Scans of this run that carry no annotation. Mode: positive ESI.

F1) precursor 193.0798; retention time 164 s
100.9398 8
103.0488 8
107.0483 24
116.0552 8
118.9377 11
122.0590 8
123.0144 8
126.0124 12
135.0441 100
141.0217 8
147.0779 8
164.9611 8
169.9606 8
191.1621 11

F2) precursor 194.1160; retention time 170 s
77.0368 6
94.0271 7
107.0486 84
107.9624 6
119.0852 8
124.0982 7
135.0441 100
136.0523 7
139.9193 6
141.0201 7
147.0490 6
148.9923 6
161.9566 7
194.1142 22

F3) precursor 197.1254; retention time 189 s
84.9597 39
91.0531 100
98.0586 80
107.0490 45
108.0524 38
116.9763 22
120.9504 21
122.9483 18
123.0840 18
140.9545 26
154.0727 38
158.9686 27
174.9848 28
176.9824 25

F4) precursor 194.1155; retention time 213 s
84.9377 7
84.9584 14
86.0658 5
107.0477 38
114.9170 7
124.1094 7
125.0734 5
135.0424 100
141.9474 10
150.9376 6
162.9143 5
165.0853 8
171.0502 6
194.1174 5

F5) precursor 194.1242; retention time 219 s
104.9581 6
107.0477 52
120.0770 7
122.0769 9
125.0025 9
135.0427 100
136.0464 16
136.0916 8
138.1014 6
146.9977 6
150.0168 6
163.9565 10
166.0613 8
170.9647 7

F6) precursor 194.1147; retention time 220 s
83.0475 5
95.0478 5
96.0655 6
98.0599 14
107.0470 94
133.9679 6
135.0423 100
136.0461 22
142.9252 6
147.9110 6
150.0988 5
183.9966 6
188.9171 5
190.9336 5

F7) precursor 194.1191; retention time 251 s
100.9342 8
105.0696 7
107.0472 87
114.9174 6
132.9310 6
133.0164 7
134.9424 14
135.0426 100
136.0489 20
137.0502 7
141.0348 7
148.9000 8
151.9317 7
194.1169 11

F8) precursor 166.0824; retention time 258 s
84.9595 100
91.0527 7
96.9960 7
102.9686 10
120.0811 14
138.0760 5
154.0164 5
162.9200 5
166.0792 6

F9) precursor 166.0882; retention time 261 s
83.9749 11
84.9578 100
102.9688 10
103.0480 10
120.0834 17
120.9794 9
124.0876 12
128.0600 8
149.0579 8

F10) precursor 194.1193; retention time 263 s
84.9584 16
94.0775 8
98.0587 10
101.9427 12
107.0482 77
114.0197 11
116.9967 8
134.0128 7
134.0687 7
135.0439 100
136.0468 9
149.0234 7
153.0622 7
169.0365 10

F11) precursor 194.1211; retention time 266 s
83.9409 6
84.9595 8
98.0578 10
107.0490 54
107.9580 6
116.0011 3
135.0420 100
136.0429 7
150.0643 5
153.1350 4
159.9665 6
176.9520 5
190.8967 5
194.1234 12

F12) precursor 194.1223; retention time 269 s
84.0467 10
98.0599 6
106.0663 8
107.0477 74
108.0507 6
110.0607 7
117.9288 7
124.1178 10
133.0631 6
135.0419 100
135.0786 7
135.9643 8
136.0470 16
189.9768 7

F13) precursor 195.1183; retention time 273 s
91.0524 9
94.0280 6
107.0490 40
109.0633 9
134.9211 9
135.0431 100
136.0479 20
140.9808 13
142.1403 8
148.1129 10
152.9418 9
164.0673 6
168.9187 9
174.0197 7

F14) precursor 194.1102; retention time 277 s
77.0306 6
97.9929 9
102.9673 6
107.0484 73
108.0480 11
128.9859 9
133.0793 8
133.1016 5
133.9588 5
135.0431 100
136.0520 16
169.0171 6
191.9404 7
192.1367 6

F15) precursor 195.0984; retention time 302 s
84.9598 12
95.0475 7
107.0495 100
115.9210 6
122.9494 6
133.0324 6
134.9210 8
135.0430 95
136.0481 18
146.9754 7
153.0654 8
153.1013 6
154.0749 6
172.9903 6

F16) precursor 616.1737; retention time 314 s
204.9858 39
247.9322 37
262.9266 34
294.8992 41
298.8321 32
354.9515 39
395.9627 38
422.2180 31
452.9227 35
457.9973 30
540.0085 100
557.1681 77
558.0302 44
558.1821 42

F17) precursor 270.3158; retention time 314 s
109.0994 6
137.1329 6
139.0041 5
140.9177 4
153.0006 5
170.9440 5
184.2036 4
186.2210 31
191.9124 4
222.8969 6
232.1263 5
242.8966 6
268.1588 6
270.3133 100

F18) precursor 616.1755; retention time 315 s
133.9746 26
139.1100 30
262.9075 35
302.8531 39
345.0133 45
354.8930 35
374.8369 31
391.9785 33
413.9764 47
477.9827 28
540.0033 100
557.1676 40
558.0186 28
614.1718 42

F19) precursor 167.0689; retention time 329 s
83.0250 10
84.9586 100
92.9130 4
95.0490 5
102.9693 6
107.0457 7
109.0828 5
120.0772 11
121.0739 13
124.0195 7
125.0822 13
143.9887 3
164.9856 5

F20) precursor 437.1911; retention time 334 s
156.9798 8
158.9710 8
159.9697 9
230.9054 11
241.0838 8
249.8309 10
258.9081 12
303.1228 10
305.0269 10
320.2860 10
331.9775 10
334.8827 8
334.9706 11
437.1891 100

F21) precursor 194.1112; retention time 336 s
85.0306 4
95.0483 7
97.9432 8
106.0470 9
107.0477 47
118.9462 10
121.0245 5
122.0231 6
135.0412 100
136.9039 6
150.9373 7
152.9042 11
159.0123 9
168.0723 8

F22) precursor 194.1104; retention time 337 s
91.0517 6
95.0493 12
98.0590 8
107.0483 32
135.0428 100
137.0959 4
138.0586 8
149.0458 7
149.0669 4
155.0014 5
188.9097 5
189.1175 5
194.1122 5

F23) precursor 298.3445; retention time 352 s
121.1039 7
165.9768 10
172.0921 6
176.9889 7
186.2215 39
186.9827 6
193.0177 11
204.9283 7
230.0410 10
230.9352 10
232.9167 9
239.0815 8
258.1470 8
298.3470 100

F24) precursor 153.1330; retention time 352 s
84.9572 8
85.0355 8
88.9559 12
92.9863 8
95.0835 9
96.0784 7
101.9416 8
110.9110 7
116.0510 7
128.0188 8
135.0595 15
141.9574 9
153.1368 100

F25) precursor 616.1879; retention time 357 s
220.9394 40
269.9384 66
282.8877 41
335.8540 35
351.9615 44
371.9574 38
393.9729 96
455.9884 39
539.9985 61
557.1652 80
558.0064 100
584.9176 48
598.1580 43
616.1831 59

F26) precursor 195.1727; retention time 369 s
91.0558 8
97.9906 4
98.0580 5
107.0477 32
108.0515 4
122.0541 6
124.0907 6
135.0443 100
136.1033 6
136.9576 5
139.1093 10
149.1302 6
160.0748 7
177.0617 5

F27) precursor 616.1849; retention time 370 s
128.9548 75
242.9205 58
251.9588 48
294.1572 40
309.9505 40
353.9541 39
413.9599 48
415.9703 52
432.8276 38
476.0055 100
540.0035 73
556.1700 41
557.3508 40
558.1779 64

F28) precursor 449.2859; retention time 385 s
90.9758 4
128.9518 11
135.1142 4
227.0723 2
337.1652 3
346.8433 2
376.1845 3
377.1918 3
388.2918 2
403.1944 3
445.2861 2
446.3540 4
447.2719 2
449.2864 100

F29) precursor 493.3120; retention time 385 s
85.0316 11
177.0091 6
200.9528 5
220.9302 9
226.8768 6
236.2119 7
251.1308 8
271.1531 7
288.1564 11
315.1884 6
351.1996 7
359.2378 9
437.2338 5
493.3135 100

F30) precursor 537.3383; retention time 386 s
90.9756 4
128.9559 5
141.0482 4
155.0650 4
163.1101 3
194.9386 3
200.9495 12
209.0483 5
321.1430 4
333.1935 4
438.8995 5
490.8215 4
535.3126 7
537.3447 100

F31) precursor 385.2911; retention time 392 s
95.0866 8
121.0623 7
159.1135 11
184.8867 12
221.0677 10
223.0654 7
225.0407 52
265.0238 7
281.0485 23
299.0603 10
329.1988 8
350.3734 15
383.2708 16
385.2904 100

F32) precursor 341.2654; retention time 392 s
97.1013 12
113.0584 11
122.1022 10
123.1169 8
129.1051 13
184.8841 8
287.1642 12
296.3311 5
307.0926 8
326.1886 10
339.2476 7
341.2650 100

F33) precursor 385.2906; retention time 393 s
81.0700 10
128.9561 9
139.0665 10
149.0441 15
167.0545 13
207.0328 14
223.0681 26
225.0421 78
227.0269 10
267.0014 9
281.0500 29
283.0329 16
299.0605 9
385.2957 100

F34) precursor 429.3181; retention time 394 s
83.0590 4
90.9750 12
123.1172 2
128.1187 3
147.0020 3
158.9642 15
169.0322 3
226.9483 8
311.2912 4
312.3019 4
325.3230 3
425.9305 2
426.3460 3
429.3209 100

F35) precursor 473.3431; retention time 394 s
90.9731 6
155.1049 7
157.0988 7
162.9392 5
200.9646 9
206.9986 5
240.0700 5
251.9699 5
265.0647 5
303.2467 5
397.7921 5
427.3204 5
458.0262 5
473.3466 100

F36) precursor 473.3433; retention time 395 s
109.0983 6
136.0484 5
144.0975 6
167.0670 5
184.8875 5
200.9559 15
201.9500 6
213.1927 6
237.0729 5
241.2427 6
419.2766 7
455.1627 5
471.3156 6
473.3442 100

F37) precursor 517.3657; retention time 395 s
128.9509 28
146.1030 10
147.0041 11
158.9631 11
224.8851 17
243.8524 10
252.8712 10
283.2488 10
307.0809 10
315.1881 11
317.2144 20
413.0219 13
459.0333 11
517.3698 100

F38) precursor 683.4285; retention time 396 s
158.9632 57
200.9524 52
202.0069 58
214.1186 57
215.0910 64
237.1101 62
239.0928 64
240.9615 53
352.7954 57
362.8571 100
410.1810 71
430.8531 68
638.1848 53
668.3794 69

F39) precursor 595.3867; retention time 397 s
185.8897 10
186.8799 10
200.9553 29
210.1188 10
227.1270 9
320.8683 10
321.8604 13
338.3390 10
485.7772 9
536.9749 12
574.2858 11
592.2648 9
593.5802 9
595.3778 100

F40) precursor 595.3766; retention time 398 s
90.9784 10
99.0796 11
184.8887 36
200.9483 9
240.2306 8
252.8701 26
254.8780 15
295.0868 10
320.8639 8
322.8608 10
347.2186 8
384.7947 8
593.5684 8
595.3824 100

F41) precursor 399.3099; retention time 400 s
84.0885 6
95.0838 6
266.0732 3
266.2633 3
329.2085 5
397.2932 13
399.3078 100

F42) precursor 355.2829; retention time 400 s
78.9831 16
90.9761 9
93.0346 9
96.9970 9
113.0420 8
123.0454 9
139.0946 14
149.0706 12
157.0980 8
165.0069 8
194.1249 11
332.2670 12
337.1967 8
355.2787 100

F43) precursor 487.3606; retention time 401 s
80.9461 3
88.0741 3
158.9640 4
201.1985 4
226.9441 2
228.2282 6
283.2637 3
284.2622 4
285.2692 3
304.1745 4
312.3030 2
357.3763 2
385.2276 2
487.3608 100

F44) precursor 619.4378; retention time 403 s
331.9535 30
351.9649 12
393.9713 27
413.9732 10
415.9763 14
455.9868 21
475.9984 25
477.9825 28
540.0071 100
541.0014 20
558.0137 35
616.1721 18
617.1688 13
619.4349 42

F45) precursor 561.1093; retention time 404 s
158.9645 47
159.9686 57
184.8870 100
189.0213 69
254.8743 49
256.2646 73
275.0455 69
301.1314 70
357.1401 76
377.2350 69
463.9711 53
471.3192 46
473.3400 46
561.1064 77

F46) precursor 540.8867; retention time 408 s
184.8885 12
200.9514 100
226.8773 14
256.2642 62
257.2656 13
257.2823 16
283.2592 10
284.2908 11
285.2980 12
311.2972 38
336.9259 13
405.1861 10
537.3347 11
539.2488 13

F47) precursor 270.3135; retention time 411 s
95.0832 4
102.1341 5
121.0605 4
122.0944 3
147.0800 4
149.0656 5
155.1044 5
169.1005 5
184.8936 3
186.2236 14
186.8056 4
213.1141 6
254.2490 11
270.3127 100

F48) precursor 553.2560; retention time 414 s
90.9751 5
152.0350 6
284.8143 5
296.2943 7
325.2455 6
334.1434 5
380.2587 5
419.1868 6
440.2090 6
490.2971 5
492.4276 6
508.1428 7
550.6213 42
553.2593 100

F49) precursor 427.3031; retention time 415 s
85.0631 10
90.9760 100
125.1309 6
158.9639 48
167.1040 8
184.8897 29
186.0632 7
189.0175 7
245.0959 6
253.1368 7
301.1326 10
302.1452 6
325.3192 8
427.3019 85

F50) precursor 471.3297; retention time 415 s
90.9760 7
128.9556 7
158.9684 8
167.0788 8
200.9523 36
200.9789 7
251.1229 10
285.1021 6
295.1483 7
452.4160 8
467.9613 7
468.2159 8
469.2301 8
471.3289 100

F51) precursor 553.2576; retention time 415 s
85.1011 3
158.9593 3
184.8842 4
238.9343 4
273.1766 3
298.3554 8
386.1215 3
469.6827 4
498.2365 4
550.6273 18
551.2653 4
551.3794 5
551.6354 19
553.2579 100

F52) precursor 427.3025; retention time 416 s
90.9760 100
109.1007 6
158.9625 40
167.1046 8
172.0069 6
184.8895 11
189.0150 17
193.0879 6
221.0261 6
226.9525 14
244.8349 6
357.1605 6
425.2898 18
427.3060 96

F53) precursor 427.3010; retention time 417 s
90.9760 60
124.1240 7
127.1106 6
158.9658 15
169.0250 6
196.0691 6
226.9523 17
301.1366 9
313.1690 6
339.2013 7
369.1465 6
425.2869 22
425.3858 8
427.3012 100

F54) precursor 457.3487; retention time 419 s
109.1020 6
127.0061 6
184.8875 18
185.8919 5
222.9369 6
283.2611 6
318.2101 5
386.9876 4
393.1865 5
399.1627 6
417.2055 7
455.2345 4
455.3349 6
457.3506 100

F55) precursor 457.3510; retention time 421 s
80.0163 4
90.9771 8
148.0920 4
159.0237 4
184.8884 13
185.8885 4
252.8766 5
341.3315 4
369.2335 4
387.1164 4
437.2182 4
455.3246 7
455.3831 4
457.3487 100

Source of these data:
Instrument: maXis
Study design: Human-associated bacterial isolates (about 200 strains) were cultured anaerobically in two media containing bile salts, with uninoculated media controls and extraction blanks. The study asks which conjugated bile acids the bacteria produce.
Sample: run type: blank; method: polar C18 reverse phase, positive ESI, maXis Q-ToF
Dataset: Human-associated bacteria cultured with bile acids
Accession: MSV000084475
